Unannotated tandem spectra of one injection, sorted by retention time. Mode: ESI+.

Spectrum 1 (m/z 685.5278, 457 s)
strong (>30%): 685.5360
medium (5-30%): 238.7630 497.4302 523.3741
weak (<5%): 47.9323 99.0094 272.9235 339.1068 358.7197 385.2378

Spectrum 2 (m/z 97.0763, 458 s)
strong (>30%): 52.3084 56.0469 68.9329
medium (5-30%): 52.3460 52.4343 61.2521 68.8522 69.7289 82.7510 94.1551

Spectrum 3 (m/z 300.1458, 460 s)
strong (>30%): 106.0621
medium (5-30%): 72.0274 79.0551 79.0702 106.0906 146.1844 184.7802 201.1831 256.8105 283.7349

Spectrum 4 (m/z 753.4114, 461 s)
strong (>30%): 712.3865
medium (5-30%): 40.0398 215.9810 249.2222 285.9557 552.3659 705.3597 711.3434 712.4884 721.0745

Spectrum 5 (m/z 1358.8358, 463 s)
strong (>30%): 495.9033 710.3815 711.3932
medium (5-30%): 496.0954 496.1635 712.3841 745.9526 752.2856 758.8839 951.8572

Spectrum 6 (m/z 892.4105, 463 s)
strong (>30%): 892.4117
medium (5-30%): 164.0487 243.2293 278.0626 475.2041 521.2070 645.9983 710.5482 720.4727 776.1138

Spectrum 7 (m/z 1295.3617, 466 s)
strong (>30%): 355.0704 371.1024 372.0951 429.0913 445.1165
medium (5-30%): 147.0613 356.0668 446.1186 658.3713 975.0895

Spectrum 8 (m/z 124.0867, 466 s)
strong (>30%): 42.0347 66.0330 68.0963 117.9511

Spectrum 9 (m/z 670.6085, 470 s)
strong (>30%): 670.6104
medium (5-30%): 162.1706 218.8014 225.8241 233.0109 239.2603 285.0308 391.9745 468.3747 640.8397

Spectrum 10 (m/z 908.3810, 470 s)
strong (>30%): 908.3690
medium (5-30%): 74.0024 184.0743 229.8718 283.3556 478.7309 500.8308 545.2903 700.4318 748.8539

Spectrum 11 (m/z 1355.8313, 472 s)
strong (>30%): 128.1307 233.8269 239.1978 243.1049 474.7244 476.9764 484.1060 569.3864 617.8708 868.0493

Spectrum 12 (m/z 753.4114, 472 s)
strong (>30%): 711.3828 712.3727
medium (5-30%): 89.0597 98.9255 121.0467 265.2354 412.8410 492.0401 709.3544 713.3672

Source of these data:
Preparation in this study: Urine frozen at -80 C; analysed by Q-TOF LC-MS/MS in positive mode; pooled group samples injected at two volumes.
Sample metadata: method: Q-TOF LC-MS/MS positive mode; run type: pooled QC
Data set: Metabolomics Workbench ST000329 - GNPS - Minimal change disease and focal segmental sclerosis in urine
